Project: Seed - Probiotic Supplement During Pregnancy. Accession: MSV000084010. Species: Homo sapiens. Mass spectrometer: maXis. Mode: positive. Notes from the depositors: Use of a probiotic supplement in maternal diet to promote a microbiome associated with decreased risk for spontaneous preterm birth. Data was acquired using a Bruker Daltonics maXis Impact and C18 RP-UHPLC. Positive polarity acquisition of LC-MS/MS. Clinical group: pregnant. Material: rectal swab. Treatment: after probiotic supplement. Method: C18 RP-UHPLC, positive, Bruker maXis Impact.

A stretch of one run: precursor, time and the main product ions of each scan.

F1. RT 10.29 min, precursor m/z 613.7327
{"masses": [174.071,191.020,203.091,247.047,249.062,305.089,307.104,365.145,423.187,447.295,505.334,563.377,609.750,610.082,610.348,610.416,610.750,611.088],
 "heights": [6,4,4,7,7,5,5,5,5,6,8,7,7,38,5,100,39,11]}

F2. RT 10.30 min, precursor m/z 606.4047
{"masses": [117.089,174.070,175.132,203.091,204.089,232.113,233.108,261.135,389.250,390.257,409.270,438.289,438.791,447.293,505.333,563.375,603.422,604.092],
 "heights": [45,100,31,73,39,76,40,32,39,25,25,33,34,56,40,26,26,27]}

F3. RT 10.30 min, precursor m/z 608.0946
{"masses": [115.073,155.077,157.121,174.071,175.067,203.091,204.088,232.112,233.112,249.061,261.134,262.133,365.145,389.251,423.191,447.295,505.334,539.268],
 "heights": [18,38,19,100,29,54,21,50,32,52,34,24,19,30,19,24,35,18]}

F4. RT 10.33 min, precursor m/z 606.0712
{"masses": [117.090,155.077,174.070,203.090,232.112,313.194,380.245,389.250,390.252,409.267,409.770,438.289,438.789,447.293,467.306,467.810,496.327,505.334],
 "heights": [65,41,88,81,56,37,56,72,35,44,71,46,48,100,43,55,37,46]}

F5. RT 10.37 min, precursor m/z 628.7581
{"masses": [87.042,117.956,174.074,175.063,183.073,203.094,232.110,290.154,317.168,345.207,389.250,423.187,426.246,599.312,625.504,626.418,626.507,628.759],
 "heights": [3,2,2,2,2,2,4,5,3,2,2,3,2,2,9,2,9,100]}

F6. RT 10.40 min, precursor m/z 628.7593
{"masses": [174.070,190.899,203.091,232.105,233.111,247.045,249.057,317.174,318.177,319.177,355.061,365.144,597.329,619.407,625.499,626.319,626.504,628.759],
 "heights": [3,1,2,1,1,1,1,18,2,1,1,2,1,1,5,1,6,100]}

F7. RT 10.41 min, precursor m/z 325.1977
{"masses": [115.963,116.970,192.872,202.861,210.882,215.888,216.887,217.882,220.868,230.865,232.861,233.899,235.895,238.878,243.884,245.879,251.908,261.893],
 "heights": [45,21,22,32,29,100,17,27,42,42,14,74,21,36,66,15,20,37]}

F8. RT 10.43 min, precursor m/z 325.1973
{"masses": [116.968,117.958,126.965,192.870,202.864,210.881,215.886,217.885,220.868,228.891,230.865,232.858,233.898,238.876,243.884,251.907,256.887,261.895],
 "heights": [18,17,20,24,19,26,100,34,39,20,47,17,52,27,55,20,14,30]}

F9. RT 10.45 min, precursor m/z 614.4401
{"masses": [81.030,87.042,99.079,108.084,115.073,117.088,137.104,157.120,175.132,233.173,331.208,387.236,389.251,447.292,503.321,505.332,561.360,563.375],
 "heights": [29,70,50,80,63,98,72,67,100,51,29,36,73,77,33,69,30,58]}

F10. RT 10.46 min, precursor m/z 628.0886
{"masses": [155.077,174.070,203.093,232.112,233.109,249.060,251.056,317.172,380.246,409.270,423.190,505.329,563.375,621.417,625.041,625.501,626.501,628.088],
 "heights": [4,10,7,4,5,5,4,8,4,4,4,4,4,4,7,8,5,100]}

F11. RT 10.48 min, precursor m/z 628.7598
{"masses": [155.077,174.069,203.092,204.089,232.111,247.045,249.055,261.135,307.104,317.170,331.210,423.186,447.294,481.225,505.336,563.379,621.416,628.760],
 "heights": [1,2,1,1,1,1,1,1,1,1,1,1,1,1,1,1,1,100]}

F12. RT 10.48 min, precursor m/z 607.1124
{"masses": [79.063,87.042,97.063,99.078,101.095,108.083,115.073,117.089,117.957,118.092,157.120,158.124,175.131,176.135,233.174,234.176,291.213,605.422],
 "heights": [15,71,11,20,9,28,39,100,10,17,34,9,51,8,19,8,10,9]}

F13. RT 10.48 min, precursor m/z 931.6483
{"masses": [157.102,157.119,175.130,273.185,505.340,563.382,621.421,622.417,737.497,795.551,853.595,929.192,931.648],
 "heights": [1,1,1,1,1,1,1,1,1,1,1,1,100]}

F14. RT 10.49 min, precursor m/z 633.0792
{"masses": [174.069,191.018,203.092,232.110,249.061,307.105,365.144,389.251,481.232,505.335,563.382,564.387,621.417,629.097,629.430,629.763,630.097,630.434],
 "heights": [7,5,5,4,7,6,4,6,5,5,5,4,8,8,68,100,53,16]}

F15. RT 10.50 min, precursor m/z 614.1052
{"masses": [81.029,87.042,99.079,108.084,115.074,117.090,137.105,157.121,166.125,175.131,186.122,233.173,331.209,389.251,429.282,447.292,505.334,563.376],
 "heights": [27,63,51,95,52,100,43,49,32,75,25,38,23,73,20,75,70,56]}

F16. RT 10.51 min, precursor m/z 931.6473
{"masses": [389.250,447.290,563.378,621.419,679.463,737.510,795.551,931.648],
 "heights": [1,1,1,1,1,1,1,100]}

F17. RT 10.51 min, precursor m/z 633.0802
{"masses": [174.070,191.022,247.045,249.061,305.088,307.105,365.144,423.187,481.233,505.336,563.376,597.317,621.421,629.098,629.430,629.763,630.097,630.434],
 "heights": [5,6,8,7,5,7,4,4,5,6,7,4,7,11,65,100,58,11]}

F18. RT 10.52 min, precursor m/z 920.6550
{"masses": [117.089,157.120,175.130,186.122,215.143,233.173,389.251,447.292,505.335,563.378,621.419,679.459,737.505,738.506,795.545,853.588,917.125,917.630],
 "heights": [81,35,76,66,39,46,77,95,83,68,73,100,89,46,66,54,87,70]}

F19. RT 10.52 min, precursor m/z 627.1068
{"masses": [155.076,174.071,175.068,203.091,232.112,233.111,249.062,261.132,389.254,447.293,505.335,542.012,563.381,597.315,621.414,623.034,624.036,625.040],
 "heights": [6,17,8,14,15,8,9,11,7,9,8,9,9,7,10,9,100,15]}

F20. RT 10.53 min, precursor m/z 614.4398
{"masses": [81.029,87.042,99.079,108.083,115.073,117.089,137.105,157.121,166.126,175.131,233.173,331.208,371.239,389.250,447.293,448.295,505.333,563.377],
 "heights": [27,49,37,72,41,100,31,46,32,70,32,22,17,54,70,21,63,48]}

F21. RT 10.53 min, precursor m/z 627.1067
{"masses": [117.089,155.076,174.071,175.067,203.091,232.112,233.110,249.061,261.134,389.252,409.265,438.286,447.292,505.336,539.274,621.422,624.033,625.038],
 "heights": [8,13,17,14,23,27,10,12,11,12,9,9,14,13,10,11,100,20]}

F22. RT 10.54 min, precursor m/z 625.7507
{"masses": [203.090,331.953,351.960,389.250,393.969,413.975,447.290,455.989,475.995,477.990,478.991,540.005,541.008,558.015,559.021,622.031,623.033,624.034],
 "heights": [3,3,2,2,4,3,3,3,4,6,3,10,9,3,3,56,100,18]}

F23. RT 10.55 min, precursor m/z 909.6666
{"masses": [87.042,99.078,101.094,108.084,115.073,117.089,137.104,157.121,159.136,166.126,173.114,175.131,204.152,233.172,234.175,291.216,309.226,367.268],
 "heights": [26,39,11,76,48,95,37,48,16,19,9,100,11,51,11,22,11,12]}

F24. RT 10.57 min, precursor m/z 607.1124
{"masses": [59.051,79.064,87.042,97.063,99.079,101.057,101.094,108.084,115.074,117.089,118.092,137.103,157.120,159.138,175.131,233.172,234.176,605.424],
 "heights": [6,14,44,8,35,6,6,18,47,100,6,9,30,7,65,24,6,6]}

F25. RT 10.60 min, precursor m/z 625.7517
{"masses": [174.070,203.091,393.970,413.975,415.972,447.290,455.986,475.992,477.988,478.991,540.008,541.009,558.018,559.023,622.030,623.033,624.034],
 "heights": [2,2,3,2,3,2,2,3,4,2,12,8,4,4,60,100,19]}

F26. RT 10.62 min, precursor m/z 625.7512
{"masses": [174.070,331.953,389.252,393.969,413.979,415.973,455.987,475.995,477.990,478.993,540.007,541.010,558.018,559.022,622.030,623.033,624.033],
 "heights": [2,3,2,4,2,2,2,3,5,4,11,9,4,3,62,100,18]}

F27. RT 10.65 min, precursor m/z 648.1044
{"masses": [117.957,174.072,203.094,232.111,249.062,337.103,338.105,365.147,621.415,628.760,645.500,648.106],
 "heights": [2,3,3,4,2,100,13,2,2,2,2,71]}

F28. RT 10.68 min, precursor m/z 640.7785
{"masses": [115.073,175.131,325.199,380.242,387.237,408.258,409.265,437.281,438.285,445.277,447.290,467.311,505.337,638.092,638.430,638.762,638.955,639.092],
 "heights": [31,20,32,24,33,27,40,20,26,21,27,20,19,67,100,49,20,29]}

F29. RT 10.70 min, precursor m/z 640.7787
{"masses": [115.074,351.221,380.244,389.251,409.263,437.282,438.287,438.787,445.276,447.294,467.304,496.329,503.319,638.092,638.426,638.762,638.947,639.090],
 "heights": [27,24,25,24,25,27,39,29,21,33,30,24,20,51,100,38,21,23]}

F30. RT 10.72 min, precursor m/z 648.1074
{"masses": [117.091,174.070,191.020,203.090,232.112,247.047,249.058,261.133,290.152,337.104,338.108,389.251,409.266,447.295,505.334,563.375,621.424,648.107],
 "heights": [1,1,1,1,1,1,1,1,1,24,3,1,1,1,1,1,1,100]}

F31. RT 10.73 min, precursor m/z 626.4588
{"masses": [87.042,117.088,477.990,478.992,540.006,541.010,542.010,559.020,622.026,623.033,624.035],
 "heights": [3,4,3,5,3,9,3,4,3,100,28]}

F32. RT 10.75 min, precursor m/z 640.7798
{"masses": [117.088,351.223,380.246,389.249,409.267,409.767,438.289,438.789,447.293,467.308,467.811,496.329,505.334,525.350,554.372,638.092,638.427,638.762],
 "heights": [39,42,59,64,85,37,80,45,65,76,40,58,40,39,31,65,100,45]}

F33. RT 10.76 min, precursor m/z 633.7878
{"masses": [87.042,99.079,108.084,115.073,117.089,137.104,157.119,175.130,186.122,233.172,387.235,389.251,445.277,447.292,503.322,505.334,563.378,621.421],
 "heights": [35,29,100,35,78,31,42,61,26,22,19,55,22,49,21,59,41,36]}

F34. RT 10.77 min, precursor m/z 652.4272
{"masses": [174.069,191.019,247.048,249.061,307.101,337.103,338.107,365.144,447.293,539.274,563.377,621.423,648.442,648.776,649.110,649.443,649.782,650.114],
 "heights": [4,3,4,4,4,100,20,3,3,3,4,3,10,56,93,46,13,3]}

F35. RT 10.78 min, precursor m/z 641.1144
{"masses": [117.089,313.197,380.245,389.251,409.265,409.767,438.288,438.788,447.292,467.306,467.811,496.332,496.830,505.334,525.352,638.092,638.428,638.760],
 "heights": [60,35,74,72,100,44,92,40,78,88,38,55,37,38,51,51,63,39]}

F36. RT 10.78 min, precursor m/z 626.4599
{"masses": [87.042,115.074,117.089,175.131,478.998,540.010,541.008,542.011,559.020,622.028,623.033,624.034],
 "heights": [3,3,6,5,3,2,10,3,4,2,100,27]}

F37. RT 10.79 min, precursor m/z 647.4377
{"masses": [117.090,174.070,203.091,232.111,307.105,337.104,338.107,380.244,389.252,409.268,438.288,447.290,467.312,505.332,563.378,597.311,621.420,647.437],
 "heights": [7,9,10,9,5,69,8,5,11,8,9,13,6,10,9,5,7,100]}

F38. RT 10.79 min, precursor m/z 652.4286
{"masses": [174.071,191.020,247.048,307.104,337.104,338.106,365.145,423.189,447.292,505.336,563.379,621.419,648.442,648.777,649.111,649.446,649.780,650.112],
 "heights": [3,3,4,5,61,13,4,3,3,4,4,5,10,68,100,50,16,5]}

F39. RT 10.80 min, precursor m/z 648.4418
{"masses": [174.070,249.064,337.104,338.106,380.243,389.249,438.289,447.293,505.339,563.374,621.418,648.442],
 "heights": [1,1,5,1,1,1,1,1,1,1,1,100]}

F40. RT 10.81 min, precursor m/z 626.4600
{"masses": [87.043,99.079,115.074,117.088,157.120,175.131,233.172,331.952,393.968,456.993,478.989,540.005,541.009,542.008,559.020,622.033,623.033,624.034],
 "heights": [4,4,6,6,3,5,2,2,3,2,2,3,12,2,3,3,100,30]}

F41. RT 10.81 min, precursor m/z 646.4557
{"masses": [117.089,174.069,203.090,232.111,313.197,331.207,337.103,380.246,389.251,409.265,438.286,447.294,467.306,496.334,505.337,525.352,563.373,621.418],
 "heights": [20,34,33,43,20,15,100,28,36,17,24,33,24,21,26,18,25,27]}

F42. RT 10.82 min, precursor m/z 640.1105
{"masses": [117.089,175.131,313.197,351.223,380.245,389.251,409.265,409.769,438.288,438.789,447.293,467.309,467.809,496.330,496.833,505.334,525.350,638.428],
 "heights": [48,39,35,51,66,69,90,36,100,46,71,82,43,67,36,42,47,28]}

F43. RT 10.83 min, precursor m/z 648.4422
{"masses": [337.104,338.107,389.253,447.293,505.335,563.377,621.418,648.442],
 "heights": [5,1,1,1,1,1,1,100]}

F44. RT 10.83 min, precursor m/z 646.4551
{"masses": [117.088,155.076,174.068,186.124,203.090,232.112,261.132,337.104,380.242,389.249,409.267,438.288,447.292,467.309,505.339,563.373,621.418,643.457],
 "heights": [25,24,26,22,20,36,25,100,22,37,24,28,45,27,30,34,51,22]}

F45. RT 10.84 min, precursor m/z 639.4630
{"masses": [117.089,175.131,313.198,351.224,380.245,389.251,409.266,409.767,438.287,438.788,447.292,467.309,467.810,496.331,496.830,505.335,525.351,554.371],
 "heights": [37,29,33,44,71,63,95,35,100,53,82,82,43,58,30,39,33,31]}

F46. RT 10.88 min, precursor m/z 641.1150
{"masses": [117.089,175.131,313.196,371.240,380.245,380.746,389.251,409.266,409.767,438.287,438.790,447.293,467.309,467.810,496.330,496.831,505.336,525.351],
 "heights": [43,37,44,34,87,33,83,100,42,98,41,75,87,39,75,38,42,50]}

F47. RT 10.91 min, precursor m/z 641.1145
{"masses": [117.089,175.131,313.197,351.224,371.240,380.246,389.250,409.266,409.767,438.286,438.789,447.292,467.309,467.810,496.329,496.832,505.334,525.351],
 "heights": [45,34,29,38,32,69,68,91,40,100,38,74,73,36,62,36,39,39]}

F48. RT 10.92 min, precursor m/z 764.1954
{"masses": [115.960,117.958,648.101,648.434,648.771,649.110,762.566,764.193],
 "heights": [3,2,9,6,5,2,2,100]}

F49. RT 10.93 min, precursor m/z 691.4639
{"masses": [287.145,337.103,474.305,505.333,605.016,648.106,648.440,648.780,649.109,666.779,667.447,689.522,691.464],
 "heights": [3,5,3,3,3,9,11,7,3,5,3,3,100]}

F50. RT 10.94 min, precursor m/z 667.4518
{"masses": [115.964,174.069,175.070,203.091,232.110,261.133,319.177,365.141,447.302,455.258,621.401,648.110,648.441,648.778,649.111,664.473,665.464,667.453],
 "heights": [1,1,1,1,1,2,2,1,1,2,1,6,10,5,2,2,1,100]}

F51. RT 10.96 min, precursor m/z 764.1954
{"masses": [115.959,337.104,648.110,648.443,648.769,649.113,761.512,764.192],
 "heights": [2,3,6,4,5,2,2,100]}

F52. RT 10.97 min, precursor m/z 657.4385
{"masses": [115.073,157.120,313.199,329.194,379.240,379.740,389.253,408.260,409.264,437.281,438.282,445.273,466.304,467.306,495.322,496.331,505.333,657.438],
 "heights": [9,4,5,5,8,5,7,13,12,17,8,10,13,7,5,5,5,100]}

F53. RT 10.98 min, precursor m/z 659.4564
{"masses": [115.073,379.235,380.245,387.237,389.250,408.259,409.267,437.277,438.286,445.274,447.291,467.311,496.328,503.318,525.346,525.852,657.438,657.775],
 "heights": [7,8,10,10,8,9,13,10,11,6,11,12,9,6,7,8,95,100]}

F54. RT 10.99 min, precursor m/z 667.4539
{"masses": [365.134,389.251,438.283,621.420,648.104,648.447,648.775,664.470,667.454],
 "heights": [1,1,1,1,1,2,1,1,100]}

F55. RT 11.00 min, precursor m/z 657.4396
{"masses": [115.073,117.090,380.245,387.236,389.248,408.258,409.266,437.277,438.287,445.276,466.304,467.309,495.321,496.333,505.336,525.351,642.440,657.440],
 "heights": [8,7,8,6,9,7,9,13,10,9,8,13,7,7,6,8,11,100]}

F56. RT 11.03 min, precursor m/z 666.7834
{"masses": [157.102,351.226,371.245,380.246,389.251,409.269,438.284,447.293,467.309,467.811,563.378,621.419,648.112,648.441,648.775,663.460,664.470,666.784],
 "heights": [1,1,1,1,1,2,1,1,1,1,1,1,1,3,1,2,1,100]}

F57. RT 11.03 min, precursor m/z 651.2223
{"masses": [337.104,338.108,648.107,648.443,648.776,649.111,649.446],
 "heights": [17,4,83,100,65,31,9]}

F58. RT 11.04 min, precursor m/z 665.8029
{"masses": [365.136,380.245,389.251,409.269,438.288,438.789,447.294,467.311,496.827,563.372,621.431,648.110,648.445,648.767,663.466],
 "heights": [25,28,38,35,36,28,34,42,36,32,30,58,35,26,100]}

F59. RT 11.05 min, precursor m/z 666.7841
{"masses": [365.141,389.248,409.270,438.291,447.291,467.308,496.330,505.339,525.347,563.376,621.420,648.114,648.438,648.776,663.466,663.762,664.477,666.783],
 "heights": [1,1,2,1,2,3,1,1,1,2,2,1,2,1,2,1,2,100]}

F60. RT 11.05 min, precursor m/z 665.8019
{"masses": [175.131,380.244,409.266,438.288,447.295,467.311,496.324,496.836,505.342,621.425,648.105,662.462,662.511,662.796,663.469],
 "heights": [25,35,28,35,50,39,24,30,37,29,41,24,24,33,100]}
